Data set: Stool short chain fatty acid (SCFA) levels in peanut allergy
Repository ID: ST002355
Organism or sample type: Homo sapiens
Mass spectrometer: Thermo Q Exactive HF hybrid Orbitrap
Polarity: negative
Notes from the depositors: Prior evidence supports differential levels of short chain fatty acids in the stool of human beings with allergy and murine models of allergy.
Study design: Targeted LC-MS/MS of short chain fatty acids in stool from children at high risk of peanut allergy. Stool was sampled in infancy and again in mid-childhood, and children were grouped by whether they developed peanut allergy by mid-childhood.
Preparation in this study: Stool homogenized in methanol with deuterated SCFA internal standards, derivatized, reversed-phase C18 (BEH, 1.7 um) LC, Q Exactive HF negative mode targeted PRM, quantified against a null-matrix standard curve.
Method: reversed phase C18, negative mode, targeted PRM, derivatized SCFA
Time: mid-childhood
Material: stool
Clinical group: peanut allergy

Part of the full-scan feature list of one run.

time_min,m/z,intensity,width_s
9.33,427.8586,1.1e4,8
9.33,234.7614,6.3e3,7
9.33,463.8963,6.2e3,11
9.34,232.7638,1.2e4,5
9.34,219.9498,6.8e3,11
9.34,488.8289,6.5e3,11
9.34,345.9019,6.4e3,9
9.34,183.0268,6.2e3,8
9.34,275.0751,5.3e3,1
9.34,261.8510,2.2e4,12
9.34,298.8874,1.1e4,11
9.34,265.1480,1.0e4,12
9.34,233.9468,1.0e4,11
9.34,327.9741,9.9e3,12
9.34,272.8990,8.8e3,11
9.34,210.9832,7.1e3,8
9.34,241.0540,7.1e3,10
9.34,379.2341,6.9e3,10
9.34,316.9062,5.4e3,8
9.34,444.8915,5.2e3,11
9.35,442.8943,1.9e4,14
9.35,302.8992,1.9e4,13
9.35,160.9346,1.6e4,12
9.35,224.9211,1.3e4,12
9.35,277.8768,1.0e4,11
9.35,154.9178,9.8e3,12
9.35,267.8481,9.8e3,11
9.35,334.0813,9.2e3,2
9.35,338.0296,8.7e3,2
9.35,333.9981,8.0e3,2
9.35,156.8945,7.6e3,11
9.35,185.0061,7.5e3,9
9.35,254.7491,7.5e3,1
9.35,305.9179,6.8e3,10
9.35,315.1443,6.4e3,9
9.35,292.8706,5.1e3,8
9.35,449.0143,1.5e4,3
9.35,216.9368,1.3e4,12
9.35,154.8975,1.3e4,5
9.35,433.0939,1.2e4,2
9.35,323.9094,1.1e4,11
9.35,350.0972,1.1e4,3
9.35,336.9903,1.0e4,3
9.35,309.8797,1.0e4,11
9.35,292.9091,9.9e3,11
9.35,294.9852,9.5e3,11
9.35,209.9350,9.5e3,12
9.35,154.9896,8.8e3,12
9.35,159.1018,8.5e3,11
9.35,353.1432,7.7e3,10
9.35,265.0307,7.5e3,9
9.35,361.1296,7.4e3,2
9.35,354.0402,7.2e3,3
9.35,336.0007,7.0e3,2
9.35,179.9020,6.4e3,9
9.35,437.8488,5.8e3,5
9.35,207.0507,5.5e3,2
9.36,265.8900,1.7e4,11
9.36,253.9550,1.4e4,11
9.36,420.8415,1.1e4,12
9.36,175.0605,5.0e3,6
9.36,307.8906,1.2e4,5
9.36,381.0269,1.0e4,4
9.36,334.0030,9.8e3,2
9.36,257.1031,8.3e3,9
9.36,225.9154,6.8e3,6
9.37,315.1240,2.7e4,3
9.37,173.0812,1.8e4,15
9.37,213.0149,1.7e4,11
9.37,268.8686,6.7e3,4
9.37,174.0013,6.1e3,8
9.37,252.9965,1.8e4,13
9.37,170.9846,1.6e4,12
9.37,375.8781,1.3e4,13
9.37,273.1709,1.2e4,4
9.37,361.2024,8.8e3,4
9.37,208.0611,8.2e3,9
9.37,383.1116,7.8e3,3
9.37,182.9209,7.7e3,12
9.37,317.8924,6.8e3,8
9.37,411.8939,5.9e3,8
9.37,243.9561,5.6e3,9
9.37,230.8998,1.3e4,12
9.37,187.9412,6.8e3,9
9.37,369.9059,6.3e3,6
9.37,389.8917,6.0e3,2
9.38,185.0813,8.5e3,10
9.38,324.8824,7.6e3,11
9.38,398.8868,7.4e3,10
9.38,411.8550,5.4e3,7
9.38,327.1912,5.0e3,5
9.38,330.8994,1.6e4,12
9.38,339.9090,8.1e3,6
9.38,438.8743,7.0e3,9
9.38,160.9146,6.4e3,11
9.38,180.8118,5.9e3,2
9.38,201.9318,5.5e3,3
9.38,239.1287,5.3e3,6
9.38,344.1256,5.0e3,5
9.39,327.1274,2.2e4,10
9.39,217.9278,1.7e4,3
9.39,320.9038,7.6e3,11
9.39,159.9810,5.7e3,4
9.39,411.1463,5.4e3,2
9.40,361.8725,1.8e4,13
9.40,265.9107,1.3e4,11
9.40,218.9341,5.7e3,9
9.40,314.9243,5.6e3,2
9.40,215.9298,2.0e4,3
9.40,271.1554,1.2e4,4
9.40,297.9008,9.2e3,11
9.40,279.9547,9.1e3,11
9.40,447.1439,5.4e3,7
9.40,157.0861,5.1e3,6
9.41,349.9376,2.4e4,12
9.41,282.9498,8.0e3,11
9.41,215.0922,5.9e3,7
9.41,173.0448,5.6e3,3
9.41,352.8538,2.5e4,13
9.41,217.8652,2.0e4,11
9.41,226.1527,1.4e4,7
9.41,181.9369,5.5e3,2
9.41,237.9243,5.5e3,8
9.41,171.8309,5.4e3,3
9.41,170.8325,5.4e3,9
9.41,279.0851,5.0e3,3
9.42,222.8856,8.2e3,12
9.42,325.1482,6.2e3,7
9.42,234.1580,5.6e3,8
9.42,201.0764,5.0e3,2
9.42,168.0294,9.8e3,12
9.42,325.9013,8.0e3,11
9.42,162.9116,5.4e3,3
9.42,430.9285,5.0e3,2
9.42,293.8850,1.3e4,11
9.42,399.9201,8.6e3,11
9.42,162.8926,7.3e3,12
9.42,266.9102,5.2e3,4
9.43,425.1621,2.1e4,4
9.43,379.1201,9.3e3,9
9.43,388.8916,7.2e3,11
9.43,449.0159,6.9e3,2
9.43,466.9527,6.6e3,3
9.44,445.0730,2.0e4,3
9.44,312.1359,1.7e4,11
9.44,174.9144,1.3e4,12
9.44,332.0771,1.3e4,3
9.44,255.9219,1.2e4,12
9.44,212.9105,9.0e3,11
9.44,435.0440,7.3e3,2
9.44,477.0110,6.5e3,2
9.44,168.9482,5.6e3,5
9.44,237.8974,5.4e3,8
9.44,467.0549,5.4e3,2
9.44,369.8612,5.2e3,4
9.44,476.0024,5.1e3,2
9.44,228.9026,1.5e4,12
9.44,235.8620,9.7e3,11
9.44,359.1705,8.3e3,5
9.44,165.8936,6.9e3,10
9.44,334.1411,6.7e3,2
9.44,353.2007,6.2e3,9
9.45,301.9183,1.3e4,12
9.45,344.1621,8.0e3,9
9.45,159.9810,6.4e3,2
9.45,193.9316,5.8e3,8
9.45,286.9700,5.3e3,7
9.45,390.9018,5.1e3,3
9.46,163.8966,1.9e4,11
9.46,169.8328,1.4e4,8
9.46,216.8534,5.0e3,3
9.46,167.8359,2.0e4,8
9.46,265.8510,1.4e4,12
9.46,196.9213,9.1e3,11
9.46,279.0852,5.2e3,3
9.47,383.2080,1.5e4,4
9.47,417.1172,1.1e4,2
9.47,257.8192,1.0e4,11
9.47,282.9365,5.9e3,5
9.47,209.8334,1.1e4,10
9.47,337.2024,9.9e3,3
9.47,485.0600,7.9e3,2
9.47,187.8730,5.8e3,3
9.47,228.9939,5.2e3,7
9.48,439.1412,9.6e3,6
9.48,268.8686,5.3e3,4
9.49,436.8774,1.4e4,12
9.49,415.1378,1.9e4,3
9.49,226.9178,1.3e4,12
9.49,255.8220,8.7e3,10
9.49,235.9915,8.4e3,4
9.49,428.0983,7.5e3,2
9.49,234.7614,6.3e3,2
9.50,197.9226,1.7e4,13
9.50,343.9062,1.5e4,12
9.50,227.1286,1.0e4,4
9.50,328.1671,7.9e3,3
9.50,207.9756,7.0e3,10
9.50,310.8623,6.4e3,9
9.50,190.0140,6.4e3,3
9.50,387.1148,6.2e3,6
9.50,437.2759,5.8e3,2
9.50,345.1711,5.6e3,3
9.50,459.8846,5.2e3,2
9.50,173.1175,1.4e4,3
9.50,189.9205,9.2e3,11
9.50,180.9294,7.9e3,12
9.50,468.8970,6.5e3,9
9.50,343.8938,6.0e3,6
9.50,204.9562,5.9e3,1
9.51,235.9443,2.6e4,14
9.51,355.1222,2.4e4,5
9.51,266.9240,1.8e4,13
9.51,253.1445,1.3e4,7
9.51,355.1119,1.2e4,2
9.51,290.8736,8.7e3,11
9.51,387.8760,6.9e3,8
9.52,366.1440,1.6e4,5
9.52,311.9346,1.4e4,12
9.52,190.9467,9.2e3,12
9.52,181.0160,8.8e3,5
9.52,188.9325,8.1e3,2
9.52,425.1619,2.7e4,5
9.52,174.9969,1.4e4,5
9.53,196.1165,2.3e4,4
9.54,303.1161,2.5e4,5
9.54,362.9412,1.8e4,10
9.54,150.9819,1.7e4,17
9.55,442.0041,2.4e4,4
9.55,339.0481,2.4e4,2
9.55,327.1392,2.0e4,3
9.55,348.0406,2.0e4,4
9.55,241.8143,1.9e4,3
9.55,394.8919,1.7e4,3
9.55,278.0936,2.7e4,4
9.55,152.0456,2.6e4,4
9.55,228.9634,2.6e4,3
9.55,277.1790,2.3e4,4
9.55,334.9114,1.9e4,3
9.55,382.0504,1.9e4,5
9.56,222.0882,2.6e4,42
9.56,371.2017,2.0e4,4
9.56,380.0510,1.9e4,4
9.56,434.0276,1.6e4,3
9.56,347.0503,1.5e4,4
9.57,277.1841,2.3e4,2
9.57,304.0915,2.0e4,2
9.58,173.1175,2.0e4,4
9.58,400.9095,1.5e4,2
9.58,329.2335,2.2e4,3
9.58,213.0148,1.6e4,10
9.59,312.1358,2.5e4,5
9.59,299.1323,1.8e4,1
9.59,326.9043,1.5e4,1
9.59,266.9240,1.9e4,42
9.59,225.1493,1.7e4,7
9.59,174.9140,1.4e4,7
9.59,200.9327,1.4e4,4
9.59,172.9364,1.3e4,12
9.59,334.9115,1.1e4,24
9.59,394.8919,8.5e3,10
9.59,168.0294,8.3e3,17
9.60,332.9949,2.0e4,2
9.60,250.1449,1.1e4,32
9.60,339.9086,9.5e3,7
9.60,429.1529,6.5e3,2
9.61,334.9928,1.0e4,2
9.61,244.9852,8.6e3,5
9.61,257.1395,7.2e3,1
9.61,242.1760,7.0e3,25
9.61,388.8788,6.5e3,3
9.61,237.8976,5.4e3,5
9.61,174.9975,1.0e4,3
9.61,297.2466,8.4e3,3
9.61,235.9917,7.7e3,3
9.61,313.1118,5.4e3,3
9.62,355.1221,2.2e4,8
9.62,356.9242,5.9e3,23
9.62,381.1357,5.8e3,6
9.62,437.8488,5.8e3,12
9.62,248.9094,5.5e3,20
9.63,163.9405,7.4e3,21
9.63,379.2340,5.2e3,4
9.63,151.0391,1.2e4,19
9.63,282.9365,6.0e3,17
9.63,320.8711,5.9e3,6
9.64,227.0381,7.3e3,45
9.64,268.8686,6.6e3,19
9.64,379.9222,6.2e3,33
9.64,179.9020,5.5e3,4
9.64,166.0137,5.4e3,20
9.64,165.0549,5.1e3,5
9.64,297.0614,1.2e4,6
9.64,323.1501,8.3e3,5
9.64,159.9810,7.7e3,46
9.64,185.0061,7.6e3,45
9.64,265.0308,6.0e3,36
9.64,242.1477,9.3e3,10
9.64,254.9209,7.7e3,4
9.64,279.0852,6.0e3,7
9.65,197.1542,9.6e3,7
9.65,342.9477,8.7e3,80
9.65,229.1079,7.1e3,59
9.66,309.1322,7.0e3,5
9.66,317.8924,6.8e3,43
9.66,310.1565,5.2e3,11
9.67,345.1555,1.1e4,5
9.67,154.9953,7.3e3,57
9.67,299.1600,1.9e4,7
9.67,336.1568,1.2e4,3
9.67,171.8312,7.4e3,4
9.67,444.8914,6.5e3,18
9.67,256.8463,5.0e3,4
9.68,171.9799,1.1e4,4
9.68,438.8742,6.7e3,19
9.68,356.1153,5.1e3,3
9.69,297.2440,1.2e4,6
9.69,235.9903,8.8e3,6
9.69,437.0711,5.7e3,4
9.69,274.8858,5.5e3,2
9.69,468.8969,6.8e3,4
9.69,423.1464,5.3e3,3
9.69,210.9367,5.1e3,5
9.71,299.1600,1.9e4,2
9.71,195.0406,5.5e3,3
9.71,185.0813,7.1e3,20
9.71,204.9562,5.5e3,8
9.71,179.9020,5.1e3,10
9.71,309.0996,1.5e4,3
9.71,438.2793,1.1e4,13
9.71,268.1919,6.0e3,3
9.72,174.9140,1.2e4,8
9.72,325.1660,7.7e3,5
9.72,432.8655,6.1e3,13
9.72,339.1273,7.1e3,28
9.72,273.9234,5.3e3,3
9.73,183.0268,5.0e3,10
9.73,476.1094,2.3e4,3
9.73,181.0862,1.2e4,10
9.73,478.1066,8.7e3,3
9.73,331.1917,5.7e3,2
9.74,275.9062,7.1e3,37
9.74,306.9379,5.5e3,4
9.74,315.0737,2.1e4,3
9.74,390.9019,5.0e3,3
9.75,297.0619,1.2e4,5
9.75,402.1470,1.0e4,3
9.75,323.9005,6.4e3,34
9.76,171.8311,8.2e3,5
9.76,345.9019,6.3e3,8
9.77,324.9427,7.7e3,44
9.77,411.8551,5.2e3,5
9.77,288.9007,5.6e3,7
9.77,431.2290,8.1e3,3
9.77,154.9896,7.8e3,67
9.77,159.8930,5.4e3,2
9.77,168.9482,5.2e3,8
9.78,227.1286,1.2e4,5
9.78,237.8974,6.8e3,5
9.78,297.1171,6.6e3,9
9.78,373.9053,5.1e3,4
9.78,411.1463,8.0e3,5
9.78,255.0332,5.7e3,3
9.78,379.1200,5.6e3,5
9.78,387.8760,5.3e3,8
9.78,159.9383,5.0e3,5
9.79,180.9292,6.6e3,2
9.79,342.8732,5.5e3,2
9.79,371.1899,1.2e4,10
9.79,297.0614,1.1e4,3
9.79,213.0149,1.1e4,10
9.81,496.2306,1.6e4,3
9.81,392.8699,6.2e3,10
9.81,486.2017,1.0e4,3
9.81,285.1709,5.9e3,8
9.81,433.8370,5.1e3,10
9.81,379.2340,5.1e3,10
9.81,352.9124,5.1e3,7
9.82,174.9965,1.2e4,8
9.82,171.8312,9.1e3,6
9.82,248.8999,7.3e3,57
9.82,430.9286,7.1e3,14
9.82,226.9000,5.0e3,8
9.82,299.1601,2.4e4,8
9.82,235.9906,9.2e3,9
9.82,184.8952,5.5e3,6
9.82,222.9108,5.3e3,8
9.83,325.1660,5.2e3,3
9.83,282.0919,2.4e4,3
9.83,351.9010,5.3e3,3
9.84,322.8933,5.1e3,4
9.84,234.1579,6.6e3,31
9.84,171.0192,5.4e3,2
9.84,218.9341,6.1e3,16
9.84,327.1450,5.9e3,2
9.84,190.8878,5.4e3,4
9.85,172.9833,1.2e4,2
9.85,387.8762,5.1e3,1
9.85,174.0013,7.4e3,41
9.85,254.1762,7.3e3,2
